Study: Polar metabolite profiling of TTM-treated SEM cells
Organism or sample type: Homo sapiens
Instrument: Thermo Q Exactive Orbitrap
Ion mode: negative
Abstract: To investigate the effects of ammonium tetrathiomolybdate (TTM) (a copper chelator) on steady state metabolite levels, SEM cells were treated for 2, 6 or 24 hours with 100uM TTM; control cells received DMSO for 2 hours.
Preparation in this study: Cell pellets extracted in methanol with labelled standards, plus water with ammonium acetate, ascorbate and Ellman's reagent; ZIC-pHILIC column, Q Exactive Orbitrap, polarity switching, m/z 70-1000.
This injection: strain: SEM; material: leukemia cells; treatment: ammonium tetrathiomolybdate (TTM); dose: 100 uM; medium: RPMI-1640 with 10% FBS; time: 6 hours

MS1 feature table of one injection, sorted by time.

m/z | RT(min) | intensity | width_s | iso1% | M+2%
181.014 | 2.89 | 3.8e5 | 21 | - | -
98.025 | 2.89 | 3.5e5 | 35 | - | -
213.981 | 2.89 | 3.4e5 | 108 | - | -
265.046 | 2.89 | 3.3e5 | 10 | - | -
260.049 | 2.89 | 3.0e5 | 25 | - | -
257.066 | 2.89 | 3.0e5 | 24 | - | -
186.113 | 2.89 | 2.6e5 | 12 | - | -
162.039 | 2.89 | 2.6e5 | 16 | - | -
150.019 | 2.89 | 2.4e5 | 15 | - | -
325.056 | 2.89 | 2.3e5 | 25 | - | -
336.029 | 2.89 | 2.2e5 | 17 | - | -
320.034 | 2.89 | 2.2e5 | 16 | - | -
284.077 | 2.91 | 2.9e5 | 24 | - | -
128.010 | 2.91 | 2.8e5 | 7 | - | -
345.082 | 2.91 | 2.7e5 | 9 | - | -
312.072 | 2.91 | 2.5e5 | 27 | - | -
96.009 | 2.91 | 2.4e5 | 29 | - | -
167.057 | 2.91 | 2.1e5 | 42 | - | -
250.035 | 2.93 | 2.7e5 | 17 | - | -
328.013 | 2.93 | 2.5e5 | 15 | - | -
259.045 | 2.95 | 1.6e6 | 21 | - | -
287.040 | 2.95 | 1.4e6 | 17 | - | -
213.040 | 2.95 | 1.0e6 | 21 | - | -
137.024 | 2.95 | 8.4e5 | 16 | - | -
310.002 | 2.95 | 3.1e5 | 16 | - | -
319.067 | 2.95 | 2.2e5 | 15 | - | -
202.035 | 2.97 | 8.7e5 | 13 | - | -
139.051 | 2.97 | 7.6e5 | 13 | - | -
142.051 | 2.97 | 5.2e5 | 15 | - | -
149.993 | 2.97 | 3.2e5 | 16 | - | -
131.035 | 2.97 | 2.6e5 | 22 | - | -
181.050 | 2.99 | 5.8e5 | 18 | - | -
253.035 | 2.99 | 5.2e5 | 30 | - | -
311.040 | 2.99 | 3.5e5 | 37 | - | -
117.055 | 2.99 | 2.5e5 | 15 | - | -
152.971 | 3.01 | 2.5e6 | 26 | - | -
210.040 | 3.01 | 1.3e6 | 40 | - | -
172.958 | 3.01 | 1.1e6 | 7 | - | -
196.061 | 3.01 | 9.8e5 | 24 | - | -
178.983 | 3.01 | 5.3e5 | 15 | - | -
297.061 | 3.01 | 5.1e5 | 35 | - | -
267.050 | 3.01 | 3.8e5 | 31 | - | -
187.061 | 3.01 | 3.2e5 | 22 | - | -
315.072 | 3.01 | 3.0e5 | 31 | - | -
123.045 | 3.01 | 2.9e5 | 15 | - | -
197.045 | 3.01 | 2.8e5 | 39 | - | -
206.046 | 3.01 | 2.7e5 | 31 | - | -
295.045 | 3.01 | 2.7e5 | 40 | - | -
154.947 | 3.01 | 2.7e5 | 7 | - | -
149.035 | 3.01 | 2.5e5 | 23 | - | -
157.050 | 3.01 | 2.5e5 | 38 | - | -
280.046 | 3.01 | 2.3e5 | 36 | - | -
183.029 | 3.03 | 1.3e6 | 16 | - | -
462.898 | 3.03 | 8.9e5 | 24 | - | -
490.880 | 3.03 | 6.9e5 | 51 | - | -
197.056 | 3.03 | 6.8e5 | 13 | - | -
480.890 | 3.03 | 6.1e5 | 12 | - | -
363.108 | 3.03 | 5.7e5 | 18 | - | -
317.051 | 3.03 | 5.1e5 | 16 | - | -
343.067 | 3.03 | 4.1e5 | 23 | - | -
151.997 | 3.03 | 4.1e5 | 62 | - | -
123.020 | 3.03 | 3.9e5 | 17 | - | -
365.044 | 3.03 | 3.8e5 | 20 | - | -
412.955 | 3.03 | 3.8e5 | 14 | - | -
258.061 | 3.03 | 3.6e5 | 22 | - | -
347.098 | 3.03 | 3.5e5 | 16 | - | -
236.056 | 3.03 | 2.5e5 | 21 | - | -
331.067 | 3.03 | 2.4e5 | 27 | - | -
265.035 | 3.03 | 2.2e5 | 46 | - | -
236.105 | 3.03 | 2.1e5 | 6 | - | -
288.044 | 3.03 | 2.1e5 | 12 | - | -
126.968 | 3.05 | 3.2e6 | 8 | - | -
109.040 | 3.05 | 8.6e5 | 29 | - | -
139.040 | 3.05 | 7.2e5 | 35 | - | -
122.024 | 3.05 | 5.9e5 | 50 | - | -
469.055 | 3.05 | 4.9e5 | 8 | - | -
217.035 | 3.05 | 3.8e5 | 24 | - | -
221.021 | 3.05 | 3.0e5 | 57 | - | -
421.046 | 3.05 | 2.5e5 | 6 | - | -
392.985 | 3.07 | 1.9e6 | 22 | - | -
228.051 | 3.07 | 1.1e6 | 14 | - | -
124.040 | 3.07 | 9.0e5 | 13 | - | -
168.966 | 3.07 | 8.3e5 | 35 | - | -
234.061 | 3.07 | 7.6e5 | 13 | - | -
216.933 | 3.07 | 6.2e5 | 20 | - | -
211.061 | 3.07 | 5.8e5 | 12 | - | -
269.066 | 3.07 | 3.1e5 | 25 | - | -
168.030 | 3.09 | 2.0e6 | 15 | - | -
551.017 | 3.09 | 1.1e6 | 12 | 30 | -
273.061 | 3.09 | 8.6e5 | 14 | - | -
212.056 | 3.09 | 7.2e5 | 41 | - | -
413.029 | 3.09 | 5.4e5 | 9 | - | -
414.919 | 3.09 | 5.4e5 | 24 | - | -
178.998 | 3.09 | 5.1e5 | 9 | - | -
370.929 | 3.09 | 3.1e5 | 15 | - | -
245.030 | 3.09 | 2.9e5 | 16 | - | -
266.066 | 3.09 | 2.7e5 | 38 | - | -
153.019 | 3.09 | 2.3e5 | 37 | - | -
380.055 | 3.11 | 1.6e6 | 39 | - | -
167.993 | 3.11 | 1.4e6 | 13 | - | -
